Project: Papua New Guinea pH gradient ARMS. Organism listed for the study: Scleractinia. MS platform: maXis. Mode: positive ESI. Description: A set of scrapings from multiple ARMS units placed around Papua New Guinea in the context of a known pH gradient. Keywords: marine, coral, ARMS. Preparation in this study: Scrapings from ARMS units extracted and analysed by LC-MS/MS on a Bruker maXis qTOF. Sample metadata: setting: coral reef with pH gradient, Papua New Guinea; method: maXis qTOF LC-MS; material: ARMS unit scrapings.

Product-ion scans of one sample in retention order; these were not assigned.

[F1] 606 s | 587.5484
99.062 10
128.957 8
158.969 15
197.975 8
200.951 16
226.946 26
291.104 7
328.156 7
333.208 8
336.920 15
362.932 9
400.902 8
404.905 11
422.876 7
491.254 8
519.341 8
523.267 8
523.376 7
583.598 7
584.435 9
585.330 9
587.550 100

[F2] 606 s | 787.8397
200.953 21
226.951 100
227.964 15
239.963 17
243.940 15
247.128 18
265.964 23
272.981 18
277.100 16
336.933 23
340.227 15
362.927 27
378.921 22
397.205 23
401.303 19
430.912 35
431.961 24
447.005 17
447.901 28
472.890 16
516.813 16
517.872 24

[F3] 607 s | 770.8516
90.978 6
158.962 12
226.950 100
227.956 6
279.151 5
294.941 14
295.942 8
315.079 6
323.138 5
336.925 5
362.926 70
363.930 6
419.185 5
430.914 58
439.059 7
439.860 5
498.900 8
567.413 5
572.881 6
609.863 5
637.291 7
767.589 5

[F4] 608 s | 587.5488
162.939 8
187.072 8
226.947 42
228.948 9
243.936 10
244.927 9
244.968 8
260.960 8
265.957 8
268.935 10
294.943 9
385.178 15
393.280 8
419.270 8
448.382 12
519.395 9
520.793 11
523.344 10
584.483 9
585.518 8
585.865 9
587.549 100

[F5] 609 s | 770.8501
158.965 12
159.975 5
217.041 5
218.930 5
226.951 100
227.954 9
265.957 5
294.941 18
321.877 4
362.923 40
363.920 8
401.931 5
413.249 4
430.911 26
431.923 12
498.907 8
498.977 5
524.123 5
540.908 5
566.895 7
624.851 6
701.384 5

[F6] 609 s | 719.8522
158.912 11
158.967 11
222.873 13
226.951 100
227.955 27
243.940 13
270.974 20
310.928 15
311.921 10
336.925 25
339.163 11
378.913 12
379.911 11
434.264 11
447.899 23
469.931 11
515.963 14
597.249 12
600.862 13
651.312 11
653.483 12
683.266 12

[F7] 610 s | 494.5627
120.980 9
144.096 8
148.931 7
158.956 10
200.948 11
205.052 11
216.926 9
225.014 8
227.958 8
253.099 9
259.217 9
281.851 7
305.801 9
357.148 13
358.147 7
386.305 8
407.227 6
429.289 7
462.371 17
492.282 7
492.553 7
494.564 100

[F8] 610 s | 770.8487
132.998 6
158.963 22
184.071 6
226.951 100
227.974 6
239.967 7
267.137 9
294.938 33
294.992 8
362.925 55
363.931 10
430.913 39
447.928 6
453.920 6
490.910 6
498.908 8
510.041 6
577.284 6
634.370 7
634.865 6
637.287 7
728.786 7

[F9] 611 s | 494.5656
153.002 9
158.964 10
161.128 7
187.031 7
188.042 10
191.026 8
226.948 9
265.053 11
268.287 10
270.308 9
301.218 9
305.155 9
310.830 11
409.129 8
425.184 10
432.243 11
441.239 10
453.349 9
463.395 9
491.307 10
491.351 9
494.566 100

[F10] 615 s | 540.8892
66.017 17
129.990 47
132.988 12
135.009 16
158.962 46
173.007 14
185.117 17
197.114 15
199.209 15
199.940 20
200.952 100
201.949 13
226.951 47
264.272 19
266.968 20
269.863 15
282.272 12
308.193 12
320.867 16
327.089 13
434.368 12
539.266 13

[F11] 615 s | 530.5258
90.977 16
105.001 50
107.967 18
127.147 18
128.154 16
190.935 19
200.950 18
200.975 16
226.951 100
242.928 20
264.933 15
289.164 20
291.198 28
294.942 30
329.242 15
346.210 18
353.095 15
461.186 18
462.354 15
528.264 20
528.314 17
530.524 88

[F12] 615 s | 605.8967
129.986 12
164.924 11
200.955 39
226.951 63
265.963 35
268.935 15
293.152 11
333.949 15
336.926 100
349.231 9
375.928 12
400.942 11
401.935 15
404.911 23
446.892 11
469.912 10
491.201 10
500.480 11
587.484 10
603.447 16
603.455 21
603.912 9

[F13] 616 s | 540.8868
107.964 11
129.981 9
158.018 14
158.967 12
198.963 9
200.862 9
200.952 100
226.952 29
242.926 11
246.079 9
268.949 10
283.307 12
295.160 11
339.153 10
340.915 9
457.328 9
458.367 12
462.000 9
476.316 13
499.276 13
504.327 16
538.589 19

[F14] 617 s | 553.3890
129.983 16
158.964 31
159.118 19
197.970 16
200.950 22
211.990 17
216.919 30
230.058 24
243.954 20
263.190 16
296.258 20
313.184 100
314.183 32
316.176 21
362.920 20
419.365 18
491.242 20
550.634 24
551.355 16
551.416 19
551.642 34
553.391 22

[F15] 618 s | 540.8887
90.975 9
117.079 12
149.016 9
158.962 16
200.952 100
201.952 8
224.880 11
226.948 21
243.948 9
263.132 10
265.970 9
266.965 16
268.959 9
282.320 12
298.919 12
336.932 9
342.305 13
362.935 10
382.884 9
519.174 8
521.594 10
534.481 9

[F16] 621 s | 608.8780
129.986 12
135.002 31
142.940 10
158.963 12
200.953 100
202.943 11
202.963 10
202.991 10
226.949 29
237.068 8
293.145 12
323.207 9
336.925 21
378.910 17
430.926 10
446.905 10
466.850 13
478.254 8
508.267 13
510.391 10
527.231 10
531.444 9

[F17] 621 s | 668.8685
139.114 16
158.968 13
164.145 14
226.951 100
227.953 17
396.892 15
398.074 13
430.911 26
433.937 21
446.892 17
465.209 14
498.903 36
533.473 15
566.865 23
566.896 25
573.175 16
587.480 14
601.230 15
601.523 15
602.886 15
634.862 28
665.495 20

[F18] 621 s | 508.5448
107.965 6
129.985 9
140.956 6
158.962 8
168.036 3
174.011 10
189.160 7
194.960 4
200.952 14
218.918 11
220.905 9
226.947 15
242.957 7
284.289 7
315.136 4
371.163 4
423.200 6
466.244 12
476.389 6
477.275 9
506.313 10
508.548 100

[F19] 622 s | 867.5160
115.083 22
198.962 16
200.941 14
226.948 61
265.966 17
362.928 40
418.167 18
422.889 14
430.909 16
439.167 17
489.896 16
498.913 27
558.061 14
744.226 18
798.602 20
799.531 100
800.319 14
800.541 37
801.540 19
803.307 16
810.003 17
821.512 16

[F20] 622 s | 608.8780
107.969 11
135.003 11
141.090 10
158.963 9
164.921 11
197.975 9
200.951 100
226.951 30
241.133 9
243.950 9
247.134 11
265.966 17
266.964 9
315.143 10
336.928 17
341.138 9
362.921 9
393.299 10
404.921 9
406.203 9
542.335 11
576.378 9

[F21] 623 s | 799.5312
145.104 10
158.961 10
175.031 10
200.952 18
226.956 18
229.204 13
242.920 10
294.942 11
329.065 11
337.926 10
352.893 17
362.936 15
388.974 10
394.888 10
404.905 12
466.897 10
500.472 12
517.818 10
540.885 18
780.846 13
796.551 10
799.534 100

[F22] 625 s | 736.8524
90.981 17
158.968 20
184.077 17
226.950 100
230.251 20
310.915 17
328.903 19
352.887 16
362.934 29
362.966 16
388.853 18
414.262 17
430.911 67
464.197 17
490.404 17
498.909 29
504.877 16
529.418 20
615.575 18
654.880 16
704.504 20
733.526 17

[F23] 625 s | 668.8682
156.043 16
158.961 44
160.976 21
200.953 15
226.951 100
227.953 15
336.930 13
352.902 14
362.930 30
364.944 13
430.907 34
472.890 17
491.829 14
498.900 24
533.460 16
534.389 14
551.346 14
566.891 37
574.048 14
600.875 14
634.861 15
654.472 14

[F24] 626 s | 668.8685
226.951 100
227.965 15
243.941 16
247.100 17
294.936 31
310.918 18
335.957 16
336.924 21
362.921 61
394.884 16
409.222 16
430.912 44
432.913 21
433.042 20
447.919 18
463.883 16
498.896 35
566.876 37
602.461 16
634.891 16
636.130 16
636.875 21

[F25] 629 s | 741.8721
129.985 14
151.032 18
151.127 16
158.964 27
200.952 49
216.929 17
226.951 75
232.904 17
236.058 14
265.960 100
266.967 33
336.926 21
362.920 34
368.881 18
404.917 19
430.911 32
469.935 18
472.902 21
515.398 14
560.863 15
583.878 15
671.607 15

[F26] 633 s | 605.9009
129.987 15
132.995 14
155.010 15
158.963 14
164.920 32
200.952 100
226.950 58
230.076 14
238.944 16
242.929 14
265.963 41
266.969 14
279.192 17
299.921 14
332.145 16
334.030 17
443.931 20
505.843 15
511.922 15
517.425 14
533.138 19
603.447 18

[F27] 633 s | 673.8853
90.981 13
142.943 13
158.962 36
164.925 28
197.977 14
200.951 100
226.949 74
227.959 18
232.908 17
265.960 69
275.196 15
294.934 21
336.924 16
362.942 27
368.893 14
375.069 13
495.560 14
529.468 14
573.332 18
603.566 14
657.520 14
671.539 23

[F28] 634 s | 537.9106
90.979 16
129.988 13
132.993 15
142.938 40
158.975 12
176.969 14
197.969 43
198.107 12
200.953 100
226.949 24
265.965 24
281.171 15
282.296 13
301.208 14
333.100 15
333.939 15
400.990 13
436.491 13
469.374 12
535.329 21
535.429 14
536.328 12

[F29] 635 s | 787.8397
158.962 44
200.952 12
226.948 100
227.955 12
242.924 16
243.939 14
294.943 16
362.921 23
378.914 18
379.913 14
401.934 30
404.921 13
430.906 36
432.921 16
436.872 13
446.906 18
547.752 14
582.469 13
582.873 16
673.888 16
702.813 14
785.435 13

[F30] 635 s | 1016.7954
226.952 100
265.967 16
268.958 15
354.971 16
362.920 15
430.907 18
430.933 19
508.576 17
566.883 22
574.318 16
574.872 15
610.886 16
676.862 30
711.456 15
718.849 16
741.858 32
745.857 15
747.308 16
748.914 16
921.780 17
952.398 17
1013.810 18

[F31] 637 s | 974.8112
129.988 12
158.963 14
200.955 12
226.950 65
227.953 16
265.958 11
325.038 12
362.928 28
393.103 12
430.915 100
446.867 14
498.907 30
566.895 53
568.909 14
634.875 66
636.894 15
702.865 27
705.561 12
770.374 24
770.856 14
773.015 12
830.793 12

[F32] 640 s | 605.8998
158.961 31
164.914 14
174.929 13
179.107 15
200.951 100
226.953 80
250.182 15
266.964 15
277.254 14
301.208 16
325.272 14
336.837 14
336.974 15
362.936 15
376.335 14
404.906 14
449.052 14
475.391 20
476.411 16
559.489 14
603.539 14
604.396 16

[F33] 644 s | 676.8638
129.990 15
135.004 14
151.071 15
158.967 37
200.948 32
226.954 100
265.959 14
333.946 15
336.931 80
379.906 16
401.944 33
404.919 55
406.938 16
406.952 22
430.918 28
431.912 15
472.905 29
473.898 16
540.912 18
563.420 14
583.870 16
642.904 18

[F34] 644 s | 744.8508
226.950 35
265.965 28
294.947 23
296.950 19
336.926 52
362.923 38
401.958 21
402.961 21
404.914 35
430.910 36
431.912 19
447.919 17
469.931 42
472.902 100
474.929 19
514.847 18
537.899 18
540.894 32
566.893 18
608.888 22
654.985 20
742.588 21

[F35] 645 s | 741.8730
129.984 14
158.965 38
200.949 19
226.954 60
227.958 25
242.921 15
265.962 100
319.226 14
333.964 15
336.924 28
353.930 17
373.294 16
375.963 17
401.936 14
404.917 34
430.908 24
432.925 14
437.194 18
441.933 15
447.898 18
472.920 24
628.284 17

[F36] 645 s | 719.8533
106.952 14
135.011 17
158.964 25
226.950 100
227.953 15
242.925 16
242.943 30
243.938 18
244.984 15
265.965 21
294.937 25
311.927 14
332.159 14
379.913 24
380.957 15
430.920 27
459.905 15
483.915 18
524.866 15
648.411 15
650.444 22
652.477 15

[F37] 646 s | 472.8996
130.990 20
134.021 25
158.968 17
178.144 19
197.972 16
200.952 100
205.108 18
215.163 20
226.950 70
239.963 15
255.937 23
265.959 14
266.961 16
271.006 16
271.055 15
271.156 16
299.111 14
310.925 17
338.965 18
353.114 19
426.786 16
471.203 15

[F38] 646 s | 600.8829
90.977 16
150.089 16
158.965 33
176.975 18
226.949 100
228.957 16
294.940 36
336.917 17
362.923 39
394.884 15
402.973 18
403.249 14
430.912 73
431.912 15
433.327 14
474.869 16
566.866 17
566.901 25
567.903 18
598.350 14
598.510 25
598.773 20

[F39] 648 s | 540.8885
129.987 11
135.002 8
200.951 100
226.948 18
227.953 10
256.967 9
260.318 9
265.964 47
266.966 22
269.861 10
270.979 17
294.938 9
336.926 18
337.941 10
379.916 8
407.091 11
446.904 14
447.916 12
538.333 9
538.372 9
538.593 30
539.308 11

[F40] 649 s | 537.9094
129.985 25
142.937 27
158.966 33
195.102 14
197.976 16
200.951 100
221.974 18
226.952 25
262.255 21
265.968 16
268.946 15
270.319 17
281.284 13
291.207 19
298.912 17
299.056 16
299.907 13
336.950 13
349.303 14
431.359 14
434.894 12
478.303 13

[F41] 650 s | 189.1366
93.071 13
115.057 10
132.083 13
133.092 11
134.096 90
135.103 37
136.065 10
144.065 10
147.101 14
148.108 15
149.120 100
150.121 24
158.096 12
173.104 12
174.132 21

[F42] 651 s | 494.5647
121.015 3
158.960 4
159.970 3
214.967 2
216.920 4
217.111 5
218.930 2
226.947 6
227.958 4
243.289 4
270.321 4
272.728 2
287.148 4
288.922 2
294.954 2
318.796 3
359.198 3
433.327 3
433.373 3
435.252 4
481.475 2
494.566 100

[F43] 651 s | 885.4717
158.964 20
200.953 15
226.949 57
227.964 15
243.932 15
265.965 16
294.933 20
336.922 16
352.905 18
362.917 26
430.919 27
463.206 17
472.907 16
474.927 16
498.887 16
549.314 15
570.861 18
617.110 15
683.402 14
865.818 17
872.824 15
885.477 100

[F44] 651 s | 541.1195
129.985 17
133.993 19
135.003 27
135.117 24
140.960 19
148.109 16
158.965 25
159.967 17
198.954 17
198.979 16
200.950 100
201.955 20
226.949 33
227.007 23
242.930 21
309.169 16
336.920 17
407.146 18
520.589 17
538.576 20
539.343 18
541.116 86

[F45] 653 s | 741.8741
158.966 38
200.953 38
221.986 14
226.952 64
231.055 17
265.960 100
266.962 25
294.938 23
334.936 16
336.926 38
362.918 15
394.872 14
401.944 29
404.913 43
430.914 22
447.928 17
469.912 34
498.910 13
537.314 15
540.889 15
595.302 14
739.679 14

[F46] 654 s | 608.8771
158.960 32
172.958 18
200.951 88
218.960 18
226.950 45
227.956 20
249.072 28
265.965 63
268.938 19
270.974 28
294.939 28
320.821 18
333.956 23
336.926 100
338.920 28
362.929 24
380.042 20
401.935 19
404.917 60
446.905 17
472.902 23
606.355 23

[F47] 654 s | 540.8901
129.989 29
130.988 14
135.002 15
158.961 39
164.153 12
173.075 12
174.939 18
197.078 16
200.951 100
202.957 12
226.945 42
227.965 15
239.970 22
243.943 17
265.965 33
268.966 13
286.310 12
310.918 16
336.935 12
503.768 13
538.594 17
539.334 18

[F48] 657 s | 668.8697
135.007 12
158.965 52
226.951 100
227.953 11
256.960 10
283.264 12
295.933 11
311.294 10
312.296 11
362.929 39
394.895 11
396.883 10
430.919 30
464.909 9
498.909 15
533.470 9
540.887 9
566.896 11
603.351 9
634.885 12
635.904 13
666.443 10

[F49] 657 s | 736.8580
90.981 12
158.963 12
226.950 100
227.957 25
294.930 12
310.841 11
333.340 11
354.890 14
362.927 45
394.873 13
430.917 66
431.921 14
462.925 12
474.931 11
498.905 24
529.886 12
566.894 22
634.876 36
639.152 11
689.379 12
702.872 12
734.844 11

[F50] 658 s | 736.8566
158.962 33
226.952 100
294.939 20
295.947 15
340.209 14
357.293 13
362.927 40
363.941 14
422.882 16
430.911 46
465.225 14
498.902 38
521.845 17
556.405 15
566.891 22
634.491 13
634.866 16
666.459 14
668.497 20
672.537 14
702.856 16
733.463 14

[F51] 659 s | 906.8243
158.967 12
226.952 51
242.923 10
294.941 23
352.898 8
362.926 62
363.934 9
430.917 100
431.918 11
432.912 17
498.905 83
501.961 10
527.894 9
551.379 9
563.341 10
564.967 10
566.883 44
634.879 30
637.532 9
705.651 9
777.576 11
838.868 16

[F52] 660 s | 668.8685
90.971 11
158.962 39
164.926 11
226.952 100
260.954 12
264.930 10
294.936 20
299.914 13
336.935 18
362.924 37
395.889 9
430.919 28
438.168 12
498.903 13
500.878 9
566.884 24
575.183 9
602.320 9
634.882 19
665.461 22
666.466 11
666.558 12

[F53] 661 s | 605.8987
129.986 11
158.964 22
197.973 28
200.952 100
220.991 9
226.951 56
243.945 14
244.978 15
265.887 12
265.959 32
266.978 9
300.090 10
336.926 15
362.922 19
421.332 9
422.874 9
430.912 11
433.092 13
439.227 12
545.376 11
603.421 10
603.463 16

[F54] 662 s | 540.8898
90.973 16
129.991 28
135.004 13
158.964 13
160.969 12
176.967 10
197.987 14
200.951 100
226.876 9
226.946 29
231.930 13
242.928 26
243.943 14
265.960 14
268.297 13
268.940 13
283.291 16
306.952 16
353.156 20
448.270 11
471.317 11
519.370 11

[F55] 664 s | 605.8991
130.983 19
158.967 32
197.968 17
198.015 27
200.951 100
216.933 18
226.950 60
232.048 21
239.021 17
265.750 19
265.962 53
266.965 17
294.937 23
301.211 21
361.019 17
404.221 17
404.905 17
434.890 30
437.173 17
537.416 17
571.437 17
603.514 19

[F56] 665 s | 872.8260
158.962 16
226.951 100
227.962 15
362.927 44
389.324 14
420.895 14
425.160 16
430.920 32
432.926 16
469.924 19
497.392 16
498.907 35
499.916 16
566.884 22
600.835 14
635.895 14
672.875 18
702.844 15
739.441 20
770.840 21
829.617 16
871.226 14

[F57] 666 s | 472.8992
129.987 15
135.002 12
158.966 15
197.973 10
198.954 11
200.951 100
201.955 16
203.060 12
226.954 31
228.954 15
234.895 14
239.147 11
265.959 19
270.973 12
311.922 13
360.331 11
361.261 10
378.893 12
404.421 13
404.965 12
471.255 17
471.321 15

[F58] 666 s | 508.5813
98.918 8
106.946 10
107.965 10
151.135 11
158.967 9
170.964 15
239.960 9
259.118 7
270.308 7
273.189 11
298.922 7
304.161 8
310.925 12
320.857 8
327.223 10
371.175 12
372.168 8
443.474 8
480.424 12
489.386 10
505.334 11
508.581 100

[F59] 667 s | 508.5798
107.965 8
143.090 9
158.967 7
163.035 8
223.105 13
226.952 11
227.943 10
240.191 10
243.944 15
266.952 7
282.269 5
302.228 11
311.940 10
371.166 11
376.256 10
439.343 7
479.412 6
489.293 6
506.312 13
506.617 14
506.948 15
508.579 100

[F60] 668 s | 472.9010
121.018 15
130.983 13
158.964 10
197.976 11
198.971 14
200.951 100
201.958 15
209.093 12
226.951 22
228.960 12
239.109 25
243.946 20
247.060 12
265.960 25
270.976 14
323.196 11
336.942 12
347.156 16
373.310 15
391.066 11
457.353 13
471.356 13

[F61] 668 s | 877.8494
158.962 29
217.103 11
226.948 100
265.962 17
336.925 17
351.210 12
362.922 21
397.114 9
401.935 27
404.913 19
430.914 26
431.900 10
469.938 12
472.898 10
536.913 9
634.883 10
674.439 16
675.461 10
811.467 68
812.467 38
813.481 26
858.748 10

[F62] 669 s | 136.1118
91.045 5
91.060 5
92.059 9
103.054 3
105.057 5
106.065 31
107.085 4
118.068 4
119.073 5
120.081 46
120.122 5
121.090 100
122.091 18
122.882 3
123.032 3
124.078 4
134.096 16
134.116 4
136.113 50

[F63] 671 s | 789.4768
226.949 100
242.923 14
266.955 19
294.952 16
362.923 33
365.221 17
378.905 22
379.917 15
379.924 19
420.884 16
430.911 30
431.916 19
453.166 15
469.930 26
498.938 18
540.885 24
563.465 73
564.468 71
566.486 17
608.879 23
650.463 22
789.481 25
